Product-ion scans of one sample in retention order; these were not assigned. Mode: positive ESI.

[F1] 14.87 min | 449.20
'155.0703' '11' / '173.0810' '4' / '191.0913' '6' / '204.1441' '1' / '204.1539' '3' / '241.1070' '5' / '259.1174' '26' / '273.8186' '5' / '277.1280' '24' / '345.1540' '45' / '363.1645' '100' / '431.1906' '34'

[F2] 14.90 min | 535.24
'155.0704' '13' / '173.0811' '3' / '191.0917' '3' / '204.1525' '2' / '241.1071' '6' / '259.1177' '15' / '277.1283' '9' / '327.1442' '2' / '345.1543' '40' / '363.1650' '29' / '431.1911' '36' / '449.2014' '100' / '450.1690' '1' / '517.2277' '36'

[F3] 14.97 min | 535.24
'155.0704' '12' / '173.0809' '3' / '191.0915' '3' / '204.1505' '2' / '241.1072' '6' / '259.1177' '14' / '273.8187' '3' / '277.1284' '8' / '327.1436' '3' / '345.1543' '40' / '363.1650' '28' / '431.1911' '36' / '449.2014' '100' / '517.2277' '35'

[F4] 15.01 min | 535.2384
'155.0704' '15' / '173.0810' '3' / '191.0915' '4' / '241.1071' '7' / '259.1176' '16' / '277.1281' '11' / '327.1435' '2' / '345.1541' '44' / '363.1649' '32' / '431.1908' '39' / '449.2013' '100' / '450.2054' '5' / '517.2275' '35' / '518.2313' '3'

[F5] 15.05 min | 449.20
'155.0705' '10' / '173.0812' '4' / '191.0916' '5' / '198.9909' '1' / '204.1514' '7' / '204.2363' '2' / '241.1069' '4' / '251.8475' '1' / '259.1178' '24' / '273.8186' '9' / '277.1283' '22' / '345.1544' '43' / '363.1650' '100' / '431.1912' '31'

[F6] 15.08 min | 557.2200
'195.0630' '11' / '213.0734' '12' / '281.0994' '67' / '282.1030' '5' / '299.1101' '60' / '300.1132' '5' / '367.1362' '100' / '368.1397' '12' / '385.1470' '83' / '386.1503' '9' / '453.1731' '96' / '454.1768' '13' / '471.1837' '83' / '472.1870' '12'

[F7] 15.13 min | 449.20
'155.0705' '10' / '173.0813' '5' / '191.0918' '4' / '204.1508' '8' / '204.2353' '2' / '241.1074' '5' / '259.1177' '25' / '264.1050' '2' / '273.8188' '12' / '277.1282' '20' / '284.0803' '2' / '345.1545' '44' / '363.1650' '100' / '431.1913' '36'

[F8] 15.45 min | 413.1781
'204.1547' '3' / '213.0731' '38' / '214.0765' '2' / '223.0937' '47' / '224.0969' '3' / '273.8183' '3' / '299.1096' '41' / '300.1129' '4' / '301.1411' '3' / '309.1303' '100' / '309.3666' '1' / '310.1335' '12'

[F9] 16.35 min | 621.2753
'173.0811' '3' / '191.0916' '3' / '241.1072' '11' / '259.1176' '18' / '273.8185' '3' / '277.1284' '8' / '327.1437' '6' / '345.1541' '60' / '363.1650' '20' / '431.1910' '47' / '449.2015' '40' / '517.2278' '51' / '535.2380' '100' / '603.2643' '57'

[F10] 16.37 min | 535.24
'155.0703' '9' / '173.0809' '3' / '191.0912' '2' / '204.1553' '6' / '241.1066' '5' / '259.1176' '15' / '273.8183' '9' / '277.1281' '7' / '328.9317' '2' / '345.1541' '37' / '363.1646' '25' / '431.1909' '33' / '449.2012' '100' / '517.2275' '33'

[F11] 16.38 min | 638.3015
'204.1524' '1' / '241.1071' '1' / '259.1174' '3' / '273.8183' '2' / '277.1282' '2' / '345.1541' '15' / '363.1648' '7' / '431.1908' '10' / '449.2013' '4' / '517.2275' '12' / '535.2380' '33' / '603.2642' '18' / '621.2745' '100' / '622.8466' '1'

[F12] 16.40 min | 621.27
'173.0810' '2' / '204.1529' '6' / '241.1071' '9' / '259.1176' '15' / '272.2886' '3' / '277.1283' '8' / '327.1431' '5' / '345.1542' '51' / '363.1650' '17' / '431.1909' '42' / '449.2014' '32' / '517.2274' '45' / '535.2381' '100' / '603.2640' '60'

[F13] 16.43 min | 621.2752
'191.0916' '3' / '204.1534' '6' / '241.1072' '10' / '259.1178' '18' / '273.8184' '8' / '277.1285' '8' / '327.1433' '5' / '345.1544' '56' / '363.1651' '18' / '431.1912' '46' / '449.2017' '36' / '517.2280' '46' / '535.2385' '100' / '603.2645' '63'

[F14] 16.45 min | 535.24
'155.0706' '10' / '173.0808' '2' / '191.0914' '2' / '204.1494' '2' / '204.1584' '6' / '241.1076' '4' / '259.1178' '10' / '273.8190' '10' / '277.1284' '6' / '345.1544' '35' / '363.1652' '22' / '431.1914' '30' / '449.2018' '100' / '517.2280' '33'

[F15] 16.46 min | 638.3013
'204.1513' '2' / '259.1177' '3' / '273.8186' '2' / '277.1285' '2' / '345.1543' '12' / '363.1651' '6' / '431.1910' '10' / '449.2014' '4' / '517.2280' '11' / '535.2384' '30' / '603.2646' '17' / '621.2750' '100' / '621.9449' '1' / '622.8467' '1'

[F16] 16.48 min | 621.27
'173.0813' '2' / '204.1539' '6' / '241.1072' '10' / '259.1177' '15' / '273.8187' '7' / '277.1281' '6' / '327.1440' '4' / '345.1543' '56' / '363.1651' '18' / '431.1910' '46' / '449.2017' '35' / '517.2278' '48' / '535.2383' '100' / '603.2645' '60'

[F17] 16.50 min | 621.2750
'173.0809' '3' / '204.1552' '5' / '241.1070' '10' / '259.1174' '15' / '273.8183' '7' / '277.1281' '8' / '327.1437' '4' / '345.1540' '53' / '363.1648' '17' / '431.1907' '44' / '449.2014' '34' / '517.2274' '45' / '535.2380' '100' / '603.2639' '61'

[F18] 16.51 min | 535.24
'155.0704' '13' / '173.0810' '2' / '191.0915' '3' / '204.1482' '2' / '204.1571' '5' / '241.1069' '5' / '259.1174' '13' / '277.1281' '7' / '327.1447' '2' / '345.1541' '34' / '363.1649' '26' / '431.1910' '34' / '449.2015' '100' / '517.2277' '32'

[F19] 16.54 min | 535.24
'155.0704' '9' / '173.0811' '3' / '204.1525' '12' / '204.2370' '3' / '241.1071' '4' / '259.1177' '11' / '264.1054' '3' / '273.8186' '15' / '277.1282' '7' / '345.1543' '39' / '363.1651' '25' / '431.1911' '32' / '449.2018' '100' / '517.2284' '35'

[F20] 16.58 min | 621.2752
'241.1071' '13' / '259.1175' '18' / '277.1282' '9' / '327.1438' '6' / '345.1541' '63' / '363.1649' '20' / '431.1910' '49' / '449.2016' '39' / '517.2277' '47' / '518.2311' '7' / '535.2380' '100' / '536.2413' '10' / '603.2643' '55' / '604.2677' '7'

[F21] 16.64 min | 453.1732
'163.1719' '3' / '195.0632' '13' / '198.9900' '3' / '204.1346' '4' / '204.1483' '6' / '204.1579' '16' / '204.1709' '7' / '251.8727' '3' / '273.8187' '26' / '281.0996' '100' / '282.1038' '8' / '284.0787' '5' / '367.1361' '98' / '368.1400' '16'

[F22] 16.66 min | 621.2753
'241.1073' '8' / '259.1177' '13' / '273.8186' '7' / '277.1283' '6' / '345.1544' '48' / '363.1653' '16' / '431.1912' '36' / '449.2018' '24' / '517.2280' '43' / '518.2318' '5' / '535.2386' '100' / '536.2422' '9' / '603.2646' '58' / '604.2681' '9'

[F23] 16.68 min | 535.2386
'155.0704' '9' / '204.0668' '6' / '204.1525' '32' / '259.1172' '10' / '273.8185' '39' / '277.1281' '9' / '284.0787' '8' / '328.9387' '6' / '345.1543' '41' / '363.1648' '22' / '431.1913' '37' / '447.7204' '7' / '449.2014' '100' / '517.2269' '38'

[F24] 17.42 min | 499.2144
'204.1547' '3' / '213.0734' '16' / '223.0941' '16' / '224.0972' '1' / '281.0995' '8' / '299.1100' '78' / '300.1134' '8' / '309.1308' '100' / '309.3670' '1' / '310.1340' '12' / '385.1469' '41' / '386.1500' '5' / '395.1672' '95' / '396.1708' '16'

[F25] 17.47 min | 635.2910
'204.1557' '8' / '255.1228' '6' / '259.1177' '10' / '273.8185' '11' / '345.1542' '28' / '359.1700' '31' / '377.1808' '12' / '431.1911' '16' / '445.2066' '34' / '463.2173' '29' / '517.2279' '11' / '531.2430' '42' / '549.2535' '100' / '617.2802' '61'

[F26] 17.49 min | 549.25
'155.0703' '8' / '204.1572' '28' / '259.1172' '10' / '272.0861' '7' / '272.2674' '7' / '273.8187' '8' / '345.1534' '16' / '359.1698' '30' / '363.1649' '8' / '377.1802' '20' / '445.2064' '37' / '449.2042' '13' / '463.2175' '100' / '531.2430' '37'

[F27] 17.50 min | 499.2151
'195.0634' '5' / '204.1547' '24' / '213.0731' '13' / '223.0942' '13' / '271.8676' '7' / '281.0993' '5' / '299.1100' '78' / '300.1136' '11' / '309.1309' '100' / '310.1344' '14' / '385.1470' '39' / '386.1514' '7' / '395.1676' '95' / '396.1707' '17'

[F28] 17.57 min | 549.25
'155.0705' '11' / '204.1449' '8' / '204.1543' '23' / '259.1168' '7' / '264.1065' '8' / '273.8186' '37' / '345.1543' '16' / '359.1697' '28' / '363.1646' '11' / '377.1797' '21' / '445.2064' '28' / '449.2018' '23' / '463.2172' '100' / '531.2427' '34'

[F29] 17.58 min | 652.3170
'204.1515' '3' / '273.8177' '4' / '345.1542' '6' / '359.1698' '8' / '363.1647' '3' / '377.1804' '4' / '431.1909' '2' / '445.2063' '6' / '463.2171' '3' / '517.2284' '2' / '531.2430' '10' / '549.2535' '26' / '617.2796' '16' / '635.2900' '100'

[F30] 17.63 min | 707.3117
'241.1071' '14' / '259.1176' '16' / '273.8183' '10' / '277.1279' '8' / '327.1439' '9' / '345.1541' '46' / '363.1648' '24' / '431.1910' '71' / '449.2015' '26' / '517.2275' '53' / '535.2380' '26' / '603.2642' '58' / '621.2747' '100' / '689.3005' '67'

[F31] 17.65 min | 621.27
'204.1495' '13' / '204.1587' '33' / '241.1066' '12' / '259.1187' '12' / '273.8187' '55' / '277.1286' '11' / '284.0796' '11' / '345.1550' '49' / '363.1654' '13' / '431.1913' '35' / '449.2017' '33' / '517.2284' '49' / '535.2386' '100' / '603.2649' '60'

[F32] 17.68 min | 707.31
'204.1522' '31' / '241.1063' '10' / '259.1176' '11' / '273.8186' '44' / '345.1542' '45' / '363.1652' '24' / '431.1914' '73' / '449.2007' '21' / '517.2282' '45' / '535.2388' '23' / '603.2642' '59' / '621.2754' '100' / '644.7311' '8' / '689.3009' '66'

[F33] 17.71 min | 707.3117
'241.1070' '14' / '259.1175' '16' / '273.8183' '12' / '277.1278' '9' / '327.1438' '10' / '345.1541' '51' / '363.1648' '28' / '431.1909' '70' / '449.2012' '25' / '517.2272' '57' / '535.2379' '27' / '603.2640' '62' / '621.2745' '100' / '689.3002' '65'

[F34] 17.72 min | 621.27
'204.0702' '10' / '204.1546' '36' / '204.1676' '9' / '204.2387' '8' / '259.1173' '13' / '273.8186' '54' / '277.1291' '8' / '345.1544' '55' / '363.1654' '19' / '431.1910' '39' / '449.2020' '35' / '517.2274' '47' / '535.2383' '100' / '603.2655' '47'

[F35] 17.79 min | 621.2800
'204.1476' '8' / '204.1569' '16' / '241.1074' '7' / '259.1175' '11' / '273.8185' '30' / '277.1276' '7' / '284.0779' '7' / '345.1541' '53' / '363.1652' '16' / '431.1907' '42' / '449.2018' '32' / '517.2277' '44' / '535.2383' '100' / '603.2641' '56'

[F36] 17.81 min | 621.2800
'204.0672' '4' / '204.1522' '21' / '241.1073' '10' / '259.1175' '11' / '273.8185' '27' / '277.1285' '7' / '284.0794' '6' / '345.1543' '58' / '363.1656' '16' / '431.1912' '40' / '449.2016' '33' / '517.2279' '48' / '535.2385' '100' / '603.2646' '58'

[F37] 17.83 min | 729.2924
'281.0996' '35' / '367.1365' '75' / '385.1470' '52' / '453.1734' '100' / '454.1767' '21' / '471.1839' '79' / '539.2096' '98' / '540.2131' '22' / '557.2204' '66' / '558.2239' '15' / '625.2466' '99' / '626.2502' '25' / '643.2570' '75' / '644.2603' '20'

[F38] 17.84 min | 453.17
'195.0629' '13' / '204.1497' '2' / '204.1592' '4' / '204.1763' '1' / '273.8186' '7' / '281.0995' '100' / '281.3041' '1' / '282.1028' '9' / '284.0793' '1' / '367.1363' '90' / '368.1397' '12'

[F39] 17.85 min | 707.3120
'241.1072' '22' / '259.1176' '20' / '345.1542' '67' / '363.1651' '31' / '431.1911' '86' / '432.1945' '21' / '449.2017' '31' / '517.2278' '63' / '535.2384' '36' / '603.2646' '63' / '604.2682' '22' / '621.2750' '100' / '622.2785' '27' / '689.3011' '60'

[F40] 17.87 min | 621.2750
'204.1542' '11' / '241.1069' '8' / '259.1176' '16' / '273.8187' '15' / '277.1281' '7' / '284.0789' '3' / '327.1445' '4' / '345.1544' '53' / '363.1650' '17' / '431.1910' '41' / '449.2018' '37' / '517.2280' '43' / '535.2384' '100' / '603.2645' '54'

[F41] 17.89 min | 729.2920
'281.0996' '35' / '299.1103' '15' / '367.1365' '76' / '385.1471' '52' / '453.1734' '100' / '454.1768' '19' / '471.1839' '80' / '539.2096' '98' / '540.2130' '20' / '557.2203' '67' / '625.2466' '98' / '626.2501' '26' / '643.2570' '77' / '644.2606' '20'

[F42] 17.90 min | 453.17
'195.0630' '12' / '204.1471' '2' / '204.1562' '5' / '264.1037' '1' / '273.8185' '7' / '281.0995' '100' / '281.3064' '1' / '282.1029' '9' / '284.0793' '1' / '367.1364' '88' / '367.4433' '1' / '368.1399' '13' / '373.2041' '1'

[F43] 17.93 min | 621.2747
'204.1504' '15' / '241.1069' '11' / '259.1178' '16' / '273.8186' '19' / '277.1285' '7' / '284.0790' '4' / '327.1427' '4' / '345.1545' '46' / '363.1652' '16' / '431.1912' '39' / '449.2013' '28' / '517.2277' '40' / '535.2386' '100' / '603.2646' '60'

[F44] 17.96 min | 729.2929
'281.0997' '41' / '367.1365' '71' / '385.1473' '48' / '453.1734' '99' / '454.1765' '18' / '471.1841' '78' / '539.2098' '92' / '540.2133' '20' / '557.2205' '66' / '558.2241' '15' / '625.2466' '100' / '626.2504' '24' / '643.2573' '77' / '644.2605' '20'

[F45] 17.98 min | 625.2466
'198.9944' '6' / '204.1476' '9' / '204.1573' '24' / '204.1693' '6' / '264.1050' '7' / '273.8185' '41' / '281.1000' '33' / '284.0789' '6' / '367.1363' '84' / '368.1404' '11' / '453.1730' '80' / '454.1769' '12' / '539.2097' '100' / '540.2133' '21'

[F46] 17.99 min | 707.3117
'204.1517' '8' / '241.1071' '10' / '259.1180' '12' / '277.1282' '6' / '327.1432' '6' / '345.1545' '40' / '363.1654' '24' / '431.1913' '57' / '449.2018' '23' / '517.2281' '50' / '535.2388' '25' / '603.2649' '53' / '621.2753' '100' / '689.3011' '69'

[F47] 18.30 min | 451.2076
'136.0393' '1' / '164.0342' '2' / '204.1548' '4' / '209.0921' '6' / '219.0768' '2' / '221.0552' '1' / '237.0870' '36' / '265.0818' '100' / '265.1442' '1' / '265.2702' '1' / '273.8184' '5' / '283.0929' '3' / '405.2019' '1' / '433.1967' '90'

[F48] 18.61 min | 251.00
'74.0496' '3' / '90.1166' '3' / '98.9842' '72' / '104.0399' '3' / '119.8713' '3' / '134.1551' '3' / '174.9920' '100' / '183.2198' '3' / '184.0632' '3' / '194.1981' '4' / '198.9917' '3' / '204.1544' '24' / '204.2393' '4' / '229.8960' '4'

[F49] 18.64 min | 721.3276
'204.1545' '19' / '273.8183' '26' / '345.1541' '31' / '359.1695' '26' / '377.1805' '19' / '431.1908' '33' / '445.2068' '39' / '463.2168' '20' / '517.2271' '25' / '531.2427' '35' / '549.2529' '23' / '617.2799' '52' / '635.2902' '100' / '703.3160' '81'

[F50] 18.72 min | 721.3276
'259.1175' '12' / '345.1543' '28' / '359.1699' '26' / '377.1809' '17' / '431.1910' '32' / '445.2065' '46' / '463.2178' '19' / '517.2276' '21' / '531.2431' '42' / '549.2535' '24' / '603.2639' '12' / '617.2799' '52' / '635.2903' '100' / '703.3160' '66'

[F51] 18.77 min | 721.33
'204.1530' '42' / '345.1544' '18' / '359.1699' '21' / '377.1812' '15' / '431.1915' '20' / '445.2053' '39' / '463.2180' '14' / '517.2257' '16' / '531.2423' '40' / '549.2551' '16' / '617.2805' '50' / '635.2901' '100' / '644.6810' '14' / '703.3154' '67'

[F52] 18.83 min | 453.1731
'195.0629' '17' / '204.1561' '1' / '273.8185' '1' / '281.0994' '100' / '281.3042' '1' / '282.1027' '6' / '367.1362' '89' / '367.4421' '1' / '367.8512' '1' / '368.1398' '8'

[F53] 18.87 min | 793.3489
'241.1072' '18' / '259.1176' '12' / '273.8185' '10' / '345.1541' '41' / '363.1650' '23' / '431.1909' '74' / '449.2014' '40' / '517.2274' '88' / '535.2381' '24' / '603.2643' '70' / '621.2751' '31' / '689.3003' '59' / '707.3112' '100' / '775.3369' '76'

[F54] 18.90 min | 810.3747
'241.1073' '9' / '273.8187' '8' / '345.1543' '20' / '363.1651' '14' / '431.1912' '42' / '449.2017' '29' / '517.2278' '50' / '535.2386' '20' / '603.2647' '44' / '621.2753' '14' / '689.3010' '32' / '707.3115' '59' / '775.3375' '33' / '793.3484' '100'

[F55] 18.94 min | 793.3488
'241.1073' '16' / '273.8187' '23' / '327.1442' '11' / '345.1542' '42' / '363.1653' '22' / '431.1910' '73' / '449.2017' '41' / '517.2277' '85' / '535.2379' '26' / '603.2644' '74' / '621.2751' '32' / '689.3008' '67' / '707.3115' '100' / '775.3377' '77'

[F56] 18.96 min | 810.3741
'241.1070' '9' / '273.8184' '8' / '345.1541' '22' / '363.1651' '14' / '431.1910' '43' / '449.2016' '28' / '517.2275' '50' / '535.2383' '18' / '603.2642' '41' / '621.2748' '17' / '689.3008' '31' / '707.3113' '59' / '775.3375' '34' / '793.3481' '100'

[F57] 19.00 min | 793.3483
'241.1075' '18' / '259.1178' '13' / '273.8188' '16' / '345.1544' '42' / '363.1651' '21' / '431.1911' '76' / '449.2018' '44' / '517.2278' '89' / '535.2388' '26' / '603.2646' '75' / '621.2753' '29' / '689.3008' '65' / '707.3116' '100' / '775.3375' '73'

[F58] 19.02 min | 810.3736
'241.1072' '10' / '273.8185' '9' / '345.1542' '22' / '363.1650' '14' / '431.1909' '46' / '449.2015' '29' / '517.2274' '53' / '535.2383' '20' / '603.2644' '45' / '621.2745' '17' / '689.3005' '33' / '707.3113' '59' / '775.3372' '34' / '793.3481' '100'

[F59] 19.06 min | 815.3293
'281.0995' '33' / '367.1364' '56' / '453.1732' '90' / '471.1838' '65' / '539.2093' '98' / '540.2127' '21' / '557.2200' '73' / '625.2465' '99' / '626.2501' '27' / '643.2570' '70' / '711.2822' '100' / '712.2855' '30' / '729.2926' '79' / '730.2964' '24'

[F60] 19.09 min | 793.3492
'241.1071' '15' / '259.1177' '13' / '327.1437' '11' / '345.1541' '37' / '363.1649' '23' / '431.1907' '70' / '449.2014' '41' / '517.2275' '86' / '535.2383' '26' / '603.2643' '70' / '621.2749' '28' / '689.3005' '59' / '707.3109' '100' / '775.3368' '68'

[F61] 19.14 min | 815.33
'281.0994' '30' / '367.1360' '54' / '453.1728' '93' / '471.1834' '62' / '539.2089' '90' / '540.2122' '19' / '557.2198' '76' / '625.2459' '100' / '626.2493' '30' / '643.2566' '68' / '711.2817' '99' / '712.2855' '31' / '729.2925' '73' / '730.2960' '25'

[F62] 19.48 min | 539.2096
'195.0629' '11' / '204.1566' '5' / '204.2414' '1' / '251.8411' '1' / '264.1056' '1' / '273.8184' '6' / '281.0993' '73' / '282.1028' '9' / '328.9357' '1' / '367.1360' '99' / '368.1396' '15' / '447.7161' '1' / '453.1728' '100' / '454.1760' '19'

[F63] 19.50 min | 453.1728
'161.1793' '1' / '195.0630' '13' / '198.9880' '2' / '204.1540' '9' / '204.2386' '2' / '251.8425' '2' / '273.8184' '12' / '281.0996' '100' / '282.1029' '10' / '284.0789' '3' / '305.9452' '1' / '334.9506' '1' / '367.1363' '91' / '368.1397' '15'

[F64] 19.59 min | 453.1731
'161.1777' '1' / '195.0630' '11' / '204.0730' '1' / '204.1486' '1' / '204.1581' '4' / '204.1683' '1' / '272.2895' '1' / '273.8190' '1' / '281.0995' '100' / '281.3055' '1' / '282.1029' '8' / '367.1363' '97' / '368.1398' '12' / '373.2318' '1'

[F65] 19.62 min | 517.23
'155.0704' '100' / '173.0814' '3' / '204.0702' '1' / '204.1547' '8' / '204.2394' '2' / '241.1071' '46' / '259.1178' '16' / '272.3044' '2' / '273.8182' '3' / '284.0800' '2' / '327.1438' '17' / '345.1542' '57' / '413.1804' '4' / '431.1909' '70'

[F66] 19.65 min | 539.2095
'195.0630' '10' / '204.1556' '4' / '272.2903' '1' / '272.3139' '1' / '273.8186' '1' / '281.0995' '75' / '282.1030' '8' / '367.1361' '96' / '367.4422' '1' / '368.1397' '15' / '453.1729' '100' / '454.1763' '19'

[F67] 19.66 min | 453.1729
'161.9771' '2' / '195.0629' '11' / '204.0740' '3' / '204.1494' '3' / '204.1583' '11' / '251.8347' '3' / '264.1037' '2' / '273.8186' '17' / '281.0994' '100' / '282.1032' '8' / '284.0785' '4' / '329.0029' '2' / '367.1360' '96' / '368.1397' '16'

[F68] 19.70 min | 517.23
'155.0703' '100' / '161.1624' '7' / '204.0698' '8' / '204.1536' '36' / '204.2387' '8' / '241.1069' '47' / '259.1177' '19' / '273.8184' '48' / '284.0779' '9' / '327.1437' '15' / '328.8997' '6' / '345.1543' '57' / '431.1907' '68' / '447.6687' '7'

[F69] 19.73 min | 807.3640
'273.8184' '22' / '345.1545' '25' / '431.1910' '38' / '445.2066' '33' / '463.2174' '31' / '517.2276' '43' / '531.2432' '44' / '549.2535' '20' / '603.2637' '27' / '617.2805' '48' / '635.2903' '24' / '703.3159' '50' / '721.3267' '100' / '789.3528' '74'

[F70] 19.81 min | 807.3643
'345.1540' '24' / '431.1905' '35' / '445.2060' '40' / '449.2011' '18' / '463.2168' '27' / '517.2272' '37' / '531.2424' '55' / '549.2528' '19' / '603.2637' '24' / '617.2795' '56' / '635.2900' '26' / '703.3153' '55' / '721.3260' '100' / '789.3517' '72'

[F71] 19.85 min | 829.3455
'367.1361' '28' / '381.1519' '29' / '453.1729' '33' / '467.1888' '57' / '471.1834' '34' / '485.1992' '31' / '553.2250' '71' / '557.2198' '29' / '571.2352' '45' / '639.2615' '87' / '657.2721' '52' / '725.2977' '100' / '726.3010' '30' / '743.3076' '70'

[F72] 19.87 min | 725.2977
'204.1523' '26' / '273.8181' '31' / '281.1002' '16' / '295.1148' '14' / '367.1359' '37' / '381.1520' '31' / '453.1729' '40' / '467.1888' '66' / '539.2088' '24' / '553.2253' '65' / '554.2280' '12' / '625.2472' '24' / '639.2614' '100' / '640.2645' '25'

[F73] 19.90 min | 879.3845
'241.1073' '19' / '273.8184' '17' / '345.1544' '40' / '431.1911' '60' / '449.2016' '36' / '517.2276' '97' / '535.2384' '41' / '603.2643' '100' / '621.2744' '26' / '689.3009' '65' / '707.3117' '27' / '775.3377' '58' / '793.3484' '98' / '861.3744' '64'

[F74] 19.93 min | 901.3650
'367.1367' '52' / '453.1736' '77' / '471.1841' '42' / '539.2098' '98' / '557.2206' '69' / '625.2470' '100' / '643.2574' '73' / '711.2828' '99' / '712.2863' '30' / '729.2933' '64' / '797.3200' '99' / '798.3232' '35' / '815.3302' '79' / '816.3333' '29'

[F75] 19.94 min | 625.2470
'195.0634' '3' / '204.0699' '2' / '204.1540' '9' / '204.2378' '2' / '273.8187' '13' / '281.0995' '33' / '282.1031' '2' / '284.0795' '3' / '367.1364' '91' / '368.1400' '12' / '453.1733' '84' / '454.1768' '12' / '539.2096' '100' / '540.2127' '19'

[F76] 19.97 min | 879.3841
'241.1069' '18' / '273.8184' '45' / '345.1540' '40' / '431.1910' '70' / '449.2008' '39' / '517.2278' '94' / '535.2390' '39' / '603.2642' '96' / '621.2741' '22' / '689.3007' '61' / '707.3129' '23' / '775.3364' '56' / '793.3478' '100' / '861.3742' '73'

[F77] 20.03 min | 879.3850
'241.1069' '17' / '273.8182' '30' / '345.1541' '38' / '431.1909' '58' / '449.2012' '39' / '517.2278' '84' / '535.2383' '32' / '603.2642' '100' / '621.2743' '22' / '689.3005' '60' / '707.3108' '28' / '775.3372' '52' / '793.3479' '96' / '861.3745' '61'

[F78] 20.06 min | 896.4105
'241.1072' '21' / '345.1544' '36' / '431.1911' '62' / '449.2015' '42' / '517.2276' '93' / '535.2387' '38' / '603.2645' '86' / '621.2750' '29' / '689.3004' '61' / '707.3109' '25' / '775.3375' '44' / '793.3480' '83' / '861.3737' '42' / '879.3842' '100'

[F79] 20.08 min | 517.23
'155.0705' '100' / '161.1743' '5' / '204.1519' '30' / '204.2369' '7' / '241.1072' '47' / '251.8361' '4' / '259.1177' '17' / '264.1045' '5' / '273.8184' '36' / '284.0791' '7' / '327.1438' '19' / '345.1544' '54' / '431.1912' '70' / '447.7077' '6'

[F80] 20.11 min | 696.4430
'371.2076' '16' / '484.2918' '26' / '510.3647' '13' / '538.3378' '15' / '555.3651' '11' / '583.3599' '100' / '584.3627' '31' / '597.3752' '48' / '598.3787' '15' / '651.4221' '53' / '652.4239' '19' / '668.4485' '66' / '669.4514' '21' / '678.4323' '21'

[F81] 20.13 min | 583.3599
'204.1515' '6' / '273.8182' '7' / '371.2079' '19' / '397.2809' '15' / '442.2814' '6' / '456.2966' '5' / '470.2761' '66' / '471.2788' '4' / '484.2918' '67' / '538.3387' '33' / '539.3694' '22' / '555.3651' '100' / '556.3680' '7' / '565.3492' '16'

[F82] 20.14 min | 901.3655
'367.1364' '49' / '453.1733' '64' / '471.1840' '36' / '539.2096' '92' / '557.2205' '66' / '625.2466' '100' / '643.2573' '68' / '711.2828' '91' / '712.2864' '28' / '729.2930' '63' / '797.3195' '99' / '798.3225' '33' / '815.3298' '79' / '816.3326' '27'

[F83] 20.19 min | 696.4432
'371.2076' '13' / '470.2757' '5' / '484.2918' '23' / '510.3648' '12' / '538.3383' '11' / '555.3651' '8' / '583.3599' '100' / '584.3645' '5' / '597.3752' '44' / '651.4222' '51' / '652.4551' '9' / '668.4489' '72' / '669.4514' '5' / '678.4327' '23'

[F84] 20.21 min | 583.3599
'198.9887' '6' / '204.1494' '9' / '204.1585' '21' / '204.1723' '8' / '273.8183' '31' / '284.0783' '6' / '371.2078' '15' / '397.2807' '15' / '470.2763' '65' / '484.2917' '60' / '538.3381' '32' / '539.3689' '20' / '555.3651' '100' / '565.3488' '13'

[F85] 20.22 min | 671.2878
'281.0994' '28' / '299.1100' '17' / '309.1308' '26' / '367.1360' '19' / '385.1468' '64' / '395.1672' '80' / '396.1706' '11' / '471.1834' '69' / '472.1869' '10' / '481.2042' '92' / '482.2072' '17' / '557.2198' '37' / '567.2404' '100' / '568.2435' '22'

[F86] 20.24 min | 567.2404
'204.1545' '31' / '223.0950' '6' / '264.1046' '7' / '273.8186' '42' / '281.0998' '36' / '284.0785' '8' / '309.1309' '62' / '367.1363' '82' / '368.1390' '6' / '395.1675' '74' / '396.1704' '13' / '453.1731' '32' / '481.2047' '100' / '482.2068' '24'

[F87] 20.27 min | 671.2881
'273.8181' '19' / '281.0997' '27' / '299.1100' '17' / '309.1307' '29' / '367.1361' '17' / '385.1467' '67' / '395.1673' '85' / '471.1834' '75' / '472.1870' '15' / '481.2043' '100' / '482.2072' '21' / '557.2198' '41' / '567.2405' '100' / '568.2428' '28'

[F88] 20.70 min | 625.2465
'195.0629' '5' / '204.1599' '3' / '273.8184' '4' / '281.0995' '46' / '282.1030' '5' / '367.1362' '98' / '367.4409' '1' / '367.8522' '1' / '368.1398' '15' / '453.1730' '89' / '454.1762' '17' / '539.2093' '100' / '539.7515' '1' / '540.2128' '22'

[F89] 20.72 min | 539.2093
'161.1830' '2' / '195.0631' '5' / '204.1544' '2' / '204.1635' '6' / '273.8187' '11' / '281.0994' '65' / '282.1026' '7' / '284.0779' '2' / '328.9434' '2' / '367.1360' '98' / '368.1396' '14' / '447.7289' '2' / '453.1729' '100' / '454.1762' '17'

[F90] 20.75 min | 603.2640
'155.0704' '100' / '198.9915' '8' / '204.1591' '27' / '241.1071' '58' / '259.1175' '15' / '273.8185' '33' / '284.0780' '7' / '327.1440' '35' / '328.9443' '6' / '345.1544' '66' / '413.1810' '8' / '431.1910' '58' / '447.7314' '6' / '517.2278' '60'

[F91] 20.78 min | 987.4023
'367.1363' '44' / '453.1731' '62' / '539.2094' '83' / '557.2202' '52' / '625.2465' '100' / '643.2570' '69' / '711.2823' '97' / '729.2927' '67' / '797.3190' '96' / '798.3228' '36' / '815.3293' '64' / '883.3555' '98' / '884.3594' '39' / '901.3663' '79'

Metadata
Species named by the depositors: Bacteria
MS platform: LTQ Orbitrap
Sample: strain: isolate KP124; medium: ISP-2 broth with sea salt; method: LTQ Orbitrap positive mode; material: fermentation extract (cells and resin, ethyl acetate)
Title: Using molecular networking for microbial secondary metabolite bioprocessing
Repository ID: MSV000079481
